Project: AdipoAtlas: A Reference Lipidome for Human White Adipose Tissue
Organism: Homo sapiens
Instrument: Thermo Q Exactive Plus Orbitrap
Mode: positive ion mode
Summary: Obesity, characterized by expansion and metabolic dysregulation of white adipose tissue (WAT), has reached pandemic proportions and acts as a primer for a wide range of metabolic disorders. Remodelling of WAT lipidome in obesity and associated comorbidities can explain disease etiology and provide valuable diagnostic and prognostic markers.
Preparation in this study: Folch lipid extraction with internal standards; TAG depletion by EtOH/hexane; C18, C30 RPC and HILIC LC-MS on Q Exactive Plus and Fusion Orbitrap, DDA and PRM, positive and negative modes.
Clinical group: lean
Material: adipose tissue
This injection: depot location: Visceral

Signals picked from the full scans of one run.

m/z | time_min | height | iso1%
1172.338 | 16.72 | 6.3e5 | -
783.070 | 16.72 | 5.7e5 | -
610.184 | 16.72 | 5.1e6 | 42
834.600 | 16.72 | 3.7e6 | -
790.574 | 16.73 | 3.3e6 | 55
102.092 | 16.73 | 2.7e6 | -
740.522 | 16.73 | 2.2e6 | 59
766.537 | 16.74 | 1.9e6 | 44
189.640 | 16.74 | 1.8e6 | 13
1160.335 | 16.74 | 8.6e5 | -
189.891 | 16.74 | 7.8e5 | -
784.621 | 16.74 | 7.6e5 | -
613.181 | 16.74 | 6.8e5 | -
160.023 | 16.75 | 7.0e5 | -
811.536 | 16.75 | 5.7e5 | -
759.536 | 16.77 | 1.8e6 | -
770.061 | 16.77 | 1.2e6 | -
632.525 | 16.77 | 6.0e5 | -
144.982 | 16.78 | 5.0e6 | -
1463.152 | 16.78 | 9.1e5 | 105
1159.332 | 16.78 | 8.6e5 | 120
398.762 | 16.78 | 6.5e5 | -
758.598 | 16.79 | 2.4e6 | -
758.625 | 16.79 | 6.7e5 | -
215.096 | 16.79 | 8.2e5 | -
492.441 | 16.81 | 8.3e5 | -
141.000 | 16.82 | 4.5e6 | -
144.982 | 16.84 | 4.9e6 | -
189.640 | 16.84 | 1.2e6 | -
1172.841 | 16.84 | 6.2e5 | 106
727.572 | 16.85 | 2.3e6 | 44
769.559 | 16.85 | 1.5e6 | -
793.558 | 16.85 | 1.4e6 | 79
232.119 | 16.86 | 1.1e6 | -
797.527 | 16.88 | 7.1e5 | -
781.052 | 16.89 | 2.3e6 | -
214.084 | 16.89 | 1.4e6 | -
729.591 | 16.89 | 5.7e5 | -
848.538 | 16.92 | 3.1e6 | 48
796.524 | 16.92 | 1.8e6 | -
716.522 | 16.94 | 2.3e6 | 48
146.980 | 16.95 | 3.0e6 | -
102.092 | 16.96 | 2.5e6 | 8
495.441 | 16.96 | 2.2e6 | 30
530.478 | 16.97 | 2.5e6 | -
535.433 | 16.97 | 1.1e6 | 50
820.585 | 16.97 | 7.0e5 | 69
742.537 | 16.98 | 2.2e6 | 43
214.084 | 16.99 | 1.5e6 | -
778.072 | 16.99 | 1.0e6 | 80
562.452 | 17.00 | 6.3e5 | 25
177.055 | 17.02 | 1.9e6 | -
521.456 | 17.03 | 3.9e6 | 32
748.527 | 17.03 | 2.9e6 | 46
685.435 | 17.03 | 2.7e6 | -
818.605 | 17.03 | 2.0e6 | 52
561.449 | 17.03 | 1.6e6 | -
739.572 | 17.03 | 1.3e6 | 43
531.481 | 17.03 | 8.8e5 | -
774.542 | 17.03 | 7.6e5 | 59
285.242 | 17.03 | 6.2e5 | -
690.543 | 17.04 | 4.1e6 | 47
215.096 | 17.04 | 5.8e5 | -
144.982 | 17.07 | 5.6e6 | -
1342.927 | 17.09 | 1.7e6 | 117
188.401 | 17.09 | 6.7e5 | -
686.438 | 17.10 | 1.4e6 | -
523.528 | 17.10 | 8.8e5 | 30
214.095 | 17.11 | 1.4e6 | -
144.982 | 17.11 | 5.5e6 | -
776.096 | 17.11 | 9.7e5 | -
550.217 | 17.11 | 9.4e5 | 37
522.524 | 17.14 | 2.4e6 | -
722.560 | 17.14 | 1.5e6 | -
751.599 | 17.14 | 6.5e5 | -
701.409 | 17.14 | 5.8e5 | -
102.092 | 17.15 | 2.6e6 | -
843.582 | 17.15 | 1.8e6 | 57
768.553 | 17.15 | 1.3e6 | -
753.584 | 17.15 | 1.0e6 | 41
791.081 | 17.15 | 8.0e5 | -
738.540 | 17.15 | 6.1e5 | 51
782.075 | 17.15 | 6.0e5 | -
141.000 | 17.18 | 4.3e6 | -
214.084 | 17.18 | 1.5e6 | -
216.096 | 17.19 | 1.3e6 | -
788.556 | 17.21 | 4.4e6 | -
149.023 | 17.22 | 1.7e6 | -
790.561 | 17.23 | 6.6e5 | -
769.555 | 17.23 | 5.8e5 | -
159.030 | 17.24 | 9.9e5 | 14
160.023 | 17.24 | 7.5e5 | -
149.023 | 17.25 | 1.9e6 | -
874.553 | 17.25 | 9.9e5 | -
102.092 | 17.26 | 3.0e6 | -
796.584 | 17.27 | 5.2e6 | 49
789.559 | 17.27 | 2.0e6 | -
814.572 | 17.27 | 1.1e6 | 54
822.600 | 17.27 | 7.0e5 | -
692.522 | 17.28 | 7.7e5 | 51
548.475 | 17.28 | 6.7e5 | 25
711.566 | 17.28 | 6.6e5 | 50
587.464 | 17.30 | 3.9e6 | -
146.980 | 17.30 | 3.4e6 | -
583.513 | 17.30 | 2.8e6 | -
818.567 | 17.30 | 6.9e5 | -
159.011 | 17.30 | 1.8e6 | -
603.438 | 17.30 | 7.0e5 | -
141.000 | 17.32 | 4.8e6 | -
588.468 | 17.32 | 1.5e6 | -
214.095 | 17.32 | 1.2e6 | -
547.472 | 17.33 | 1.6e6 | -
584.516 | 17.33 | 6.1e5 | -
118.065 | 17.34 | 2.3e6 | -
692.559 | 17.34 | 1.5e6 | 37
674.511 | 17.34 | 6.8e5 | -
102.092 | 17.36 | 3.0e6 | -
746.509 | 17.37 | 2.5e6 | 43
718.574 | 17.38 | 2.8e6 | -
102.092 | 17.38 | 2.1e6 | -
772.525 | 17.38 | 1.2e6 | 44
214.084 | 17.39 | 1.5e6 | -
608.525 | 17.40 | 4.4e6 | -
816.587 | 17.40 | 2.2e6 | -
573.487 | 17.40 | 7.2e5 | -
613.480 | 17.41 | 1.8e6 | 45
719.578 | 17.41 | 1.2e6 | -
141.000 | 17.43 | 4.7e6 | -
214.095 | 17.43 | 1.4e6 | 8
609.528 | 17.43 | 1.8e6 | -
102.092 | 17.45 | 1.9e6 | -
817.591 | 17.45 | 1.1e6 | -
770.596 | 17.46 | 4.9e6 | 20
791.575 | 17.46 | 2.2e6 | -
177.055 | 17.46 | 2.0e6 | -
780.530 | 17.46 | 9.7e5 | 58
214.084 | 17.48 | 1.7e6 | -
790.571 | 17.49 | 4.8e6 | -
520.509 | 17.49 | 4.1e6 | 34
184.073 | 17.49 | 2.0e6 | -
1098.013 | 17.49 | 9.9e5 | 71
832.543 | 17.49 | 9.0e5 | -
776.559 | 17.49 | 5.6e5 | -
836.615 | 17.50 | 2.4e6 | -
745.582 | 17.50 | 2.2e6 | -
794.569 | 17.50 | 1.5e6 | 41
820.621 | 17.50 | 1.3e6 | -
576.475 | 17.50 | 9.2e5 | 39
159.011 | 17.52 | 1.9e6 | -
214.095 | 17.52 | 1.2e6 | -
223.096 | 17.55 | 1.2e6 | 21
832.582 | 17.56 | 1.8e6 | 60
164.013 | 17.56 | 9.5e5 | -
821.624 | 17.56 | 7.0e5 | -
149.023 | 17.56 | 1.8e6 | -
798.600 | 17.56 | 1.4e6 | 59
214.084 | 17.57 | 1.4e6 | -
102.092 | 17.58 | 2.6e6 | -
103.956 | 17.60 | 9.7e5 | -
780.590 | 17.61 | 2.5e6 | -
719.606 | 17.61 | 9.6e5 | 49
722.509 | 17.62 | 2.3e6 | 46
639.496 | 17.62 | 1.4e6 | 44
726.543 | 17.62 | 5.3e6 | 47
141.000 | 17.62 | 4.2e6 | -
856.582 | 17.62 | 2.5e6 | 60
1158.034 | 17.62 | 8.1e5 | 90
748.525 | 17.62 | 6.9e5 | 54
606.486 | 17.62 | 6.5e5 | 40
177.055 | 17.64 | 2.0e6 | -
781.593 | 17.64 | 1.2e6 | 29
184.073 | 17.65 | 3.0e6 | -
144.982 | 17.67 | 5.5e6 | -
753.587 | 17.67 | 4.8e6 | 44
634.540 | 17.67 | 4.5e6 | 39
544.303 | 17.67 | 9.9e5 | 36
1350.090 | 17.67 | 6.1e5 | 78
564.535 | 17.67 | 5.7e5 | 36
757.554 | 17.68 | 1.9e6 | -
214.096 | 17.68 | 9.8e5 | -
214.084 | 17.68 | 1.5e6 | -
160.023 | 17.68 | 6.9e5 | -
141.000 | 17.70 | 4.7e6 | 7
214.085 | 17.70 | 1.1e6 | -
760.616 | 17.71 | 1.8e6 | 43
214.095 | 17.71 | 1.2e6 | -
756.551 | 17.72 | 3.9e6 | -
190.144 | 17.72 | 1.3e6 | -
783.068 | 17.72 | 1.0e6 | 21
769.558 | 17.72 | 8.8e5 | -
734.614 | 17.73 | 1.8e6 | -
523.472 | 17.73 | 1.5e6 | 32
738.542 | 17.73 | 1.4e6 | 49
784.641 | 17.73 | 6.8e5 | -
570.509 | 17.73 | 6.1e5 | -
705.561 | 17.73 | 5.8e5 | -
214.096 | 17.74 | 1.2e6 | -
144.982 | 17.75 | 4.2e6 | -
730.573 | 17.75 | 1.1e6 | -
559.512 | 17.75 | 7.7e5 | -
1468.130 | 17.75 | 7.4e5 | -
760.514 | 17.75 | 5.7e5 | -
399.769 | 17.75 | 5.7e5 | -
760.621 | 17.76 | 3.5e6 | 42
783.636 | 17.76 | 1.4e6 | -
704.558 | 17.76 | 1.2e6 | -
734.603 | 17.76 | 1.0e6 | -
1162.857 | 17.76 | 7.3e5 | -
214.095 | 17.77 | 1.3e6 | -
684.202 | 17.78 | 5.2e6 | 51
558.509 | 17.78 | 1.9e6 | -
792.552 | 17.78 | 8.2e5 | -
761.551 | 17.79 | 1.8e6 | -
190.144 | 17.79 | 1.7e6 | 12
1469.134 | 17.79 | 5.9e5 | 58
190.395 | 17.80 | 7.4e5 | -
771.575 | 17.81 | 1.1e6 | -
687.200 | 17.81 | 8.5e5 | -
759.069 | 17.81 | 8.0e5 | -
1163.359 | 17.81 | 6.3e5 | -
757.593 | 17.82 | 1.0e6 | -
141.000 | 17.83 | 3.8e6 | -
214.084 | 17.83 | 1.4e6 | -
761.634 | 17.84 | 7.4e5 | -
764.597 | 17.85 | 2.1e6 | 17
760.641 | 17.85 | 8.3e5 | 51
760.631 | 17.87 | 1.5e6 | -
125.000 | 17.87 | 1.4e6 | -
772.077 | 17.87 | 9.5e5 | -
100.076 | 17.88 | 5.8e6 | -
144.982 | 17.89 | 3.9e6 | -
214.095 | 17.89 | 1.2e6 | -
141.000 | 17.91 | 4.3e6 | -
118.065 | 17.91 | 2.3e6 | -
214.085 | 17.91 | 1.2e6 | -
813.609 | 17.93 | 4.3e6 | -
214.095 | 17.94 | 1.4e6 | -
214.084 | 17.94 | 1.1e6 | -
814.611 | 17.95 | 8.5e5 | -
540.535 | 17.95 | 6.9e5 | 37
779.603 | 17.95 | 5.9e5 | 48
744.553 | 17.96 | 3.2e6 | 54
102.092 | 17.96 | 3.0e6 | 7
838.622 | 17.96 | 1.6e6 | -
784.571 | 17.96 | 1.5e6 | -
809.652 | 17.96 | 1.3e6 | 61
798.540 | 17.96 | 1.1e6 | 49
752.559 | 17.96 | 8.5e5 | -
196.170 | 17.96 | 7.5e5 | -
520.303 | 17.96 | 6.8e5 | 41
202.648 | 17.96 | 5.9e5 | -
718.538 | 17.97 | 4.5e6 | -
796.621 | 17.97 | 1.6e6 | 53
747.573 | 17.97 | 9.6e5 | -
706.574 | 17.97 | 7.1e5 | 53
850.554 | 18.00 | 1.1e6 | -
837.619 | 18.00 | 5.1e6 | -
719.541 | 18.00 | 1.7e6 | -
746.570 | 18.00 | 1.7e6 | -
807.574 | 18.00 | 1.2e6 | 80
714.543 | 18.00 | 1.1e6 | 45
596.525 | 18.00 | 1.0e6 | -
848.556 | 18.00 | 6.7e5 | -
184.073 | 18.01 | 4.3e6 | -
118.065 | 18.03 | 2.1e6 | -
658.540 | 18.03 | 1.5e6 | 38
813.619 | 18.04 | 3.8e6 | -
900.569 | 18.04 | 6.8e5 | -
102.092 | 18.06 | 2.2e6 | -
146.980 | 18.07 | 2.3e6 | -
144.982 | 18.07 | 5.5e6 | -
738.543 | 18.07 | 1.2e6 | 54
141.000 | 18.08 | 4.7e6 | -
821.084 | 18.08 | 9.2e5 | 64
159.011 | 18.09 | 2.0e6 | -
232.119 | 18.09 | 1.2e6 | -
814.623 | 18.10 | 1.1e6 | -
745.621 | 18.10 | 1.1e6 | -
756.589 | 18.11 | 2.3e6 | -
795.609 | 18.11 | 1.6e6 | -
795.574 | 18.11 | 1.2e6 | 64
782.605 | 18.11 | 1.1e6 | 48
820.582 | 18.11 | 8.7e5 | 67
787.641 | 18.11 | 7.0e5 | -
196.648 | 18.12 | 7.0e5 | -
146.980 | 18.13 | 2.3e6 | -
214.084 | 18.13 | 1.5e6 | -
769.557 | 18.13 | 4.8e6 | 24
141.000 | 18.13 | 4.7e6 | -
790.535 | 18.13 | 8.2e5 | -
786.649 | 18.14 | 7.0e5 | -
749.588 | 18.16 | 3.1e6 | 25
790.612 | 18.17 | 1.5e6 | 17
1201.881 | 18.17 | 8.2e5 | -
196.648 | 18.17 | 8.0e5 | -
818.604 | 18.17 | 6.8e5 | 53
118.065 | 18.19 | 2.2e6 | -
786.562 | 18.19 | 2.0e6 | 47
798.093 | 18.19 | 8.8e5 | 83
1202.382 | 18.21 | 6.2e5 | -
159.011 | 18.23 | 1.9e6 | -
786.551 | 18.24 | 6.8e5 | 47
748.585 | 18.25 | 5.8e6 | -
824.555 | 18.25 | 2.1e6 | -
786.638 | 18.25 | 1.5e6 | -
797.592 | 18.25 | 9.4e5 | -
196.648 | 18.25 | 7.3e5 | 17
1201.379 | 18.25 | 5.7e5 | -
809.083 | 18.26 | 2.8e6 | 21
877.572 | 18.26 | 1.9e6 | -
744.553 | 18.29 | 5.2e6 | 47
752.558 | 18.29 | 3.7e6 | 44
876.569 | 18.29 | 3.5e6 | -
825.559 | 18.29 | 1.0e6 | -
714.543 | 18.29 | 9.3e5 | 48
756.607 | 18.29 | 7.4e5 | -
766.535 | 18.29 | 7.1e5 | -
114.092 | 18.31 | 1.5e6 | -
141.000 | 18.34 | 4.7e6 | -
159.030 | 18.34 | 9.5e5 | -
755.603 | 18.35 | 1.8e6 | -
579.438 | 18.35 | 1.3e6 | 39
776.559 | 18.36 | 2.3e6 | 44
640.499 | 18.36 | 7.6e5 | -
635.544 | 18.37 | 9.6e5 | 20
159.011 | 18.38 | 2.1e6 | -
214.085 | 18.38 | 1.1e6 | -
102.092 | 18.39 | 3.0e6 | -
214.095 | 18.39 | 1.5e6 | -
586.531 | 18.39 | 3.6e6 | 17
285.242 | 18.39 | 3.5e6 | 20
605.454 | 18.39 | 2.9e6 | -
796.621 | 18.39 | 2.7e6 | 54
634.540 | 18.39 | 2.3e6 | -
524.540 | 18.39 | 2.2e6 | 32
567.498 | 18.39 | 1.9e6 | 37
639.496 | 18.39 | 1.4e6 | -
624.236 | 18.40 | 1.7e6 | 59
1155.971 | 18.40 | 1.4e6 | 69
1129.955 | 18.40 | 1.0e6 | 82
541.483 | 18.40 | 8.5e5 | 44
1181.987 | 18.40 | 7.0e5 | -
159.030 | 18.41 | 1.0e6 | -
103.956 | 18.41 | 1.0e6 | -
146.980 | 18.42 | 3.1e6 | -
665.511 | 18.42 | 2.7e6 | 50
339.289 | 18.42 | 2.1e6 | 28
839.635 | 18.42 | 6.4e5 | -
660.556 | 18.43 | 4.0e6 | 45
572.525 | 18.43 | 3.3e6 | 45
311.258 | 18.43 | 2.7e6 | 21
537.488 | 18.43 | 2.4e6 | 47
577.480 | 18.43 | 1.9e6 | 41
199.189 | 18.43 | 1.7e6 | 11
184.073 | 18.43 | 1.4e6 | -
837.620 | 18.43 | 1.3e6 | -
606.457 | 18.43 | 1.2e6 | 17
797.652 | 18.43 | 9.3e5 | 46
691.527 | 18.43 | 7.3e5 | -
758.605 | 18.43 | 6.4e5 | 58
686.571 | 18.44 | 1.1e6 | 54
149.023 | 18.45 | 2.1e6 | -
214.084 | 18.45 | 1.7e6 | -
745.619 | 18.50 | 4.3e6 | 41
184.073 | 18.50 | 1.7e6 | -
820.621 | 18.50 | 1.5e6 | 48
772.611 | 18.50 | 1.1e6 | -
768.576 | 18.50 | 8.3e5 | -
572.538 | 18.51 | 1.3e6 | 41
834.598 | 18.54 | 5.6e6 | 46
740.556 | 18.54 | 2.9e6 | 54
184.073 | 18.54 | 1.7e6 | -
776.607 | 18.54 | 1.6e6 | 17
796.582 | 18.54 | 1.6e6 | 51
816.587 | 18.54 | 1.3e6 | -
767.602 | 18.54 | 1.1e6 | -
902.585 | 18.54 | 7.2e5 | 55
834.560 | 18.55 | 7.5e5 | -
141.000 | 18.58 | 5.2e6 | -
770.569 | 18.59 | 1.4e6 | 45
817.591 | 18.59 | 6.1e5 | 21
214.084 | 18.60 | 1.7e6 | -
724.525 | 18.60 | 1.4e6 | -
679.430 | 18.60 | 9.2e5 | 43
164.013 | 18.60 | 8.8e5 | -
114.092 | 18.61 | 1.4e6 | -
121.123 | 18.61 | 9.3e5 | -
149.023 | 18.62 | 1.8e6 | -
771.635 | 18.62 | 1.0e6 | 37
102.092 | 18.63 | 2.9e6 | -
159.011 | 18.63 | 2.0e6 | -
214.095 | 18.63 | 1.6e6 | -
725.528 | 18.64 | 6.7e5 | -
103.956 | 18.67 | 9.9e5 | -
593.514 | 18.68 | 1.9e6 | 47
1208.003 | 18.68 | 7.4e5 | -
1234.018 | 18.68 | 5.8e5 | 103
313.273 | 18.69 | 4.5e6 | 21
631.470 | 18.69 | 4.4e6 | 33
337.273 | 18.69 | 3.6e6 | 23
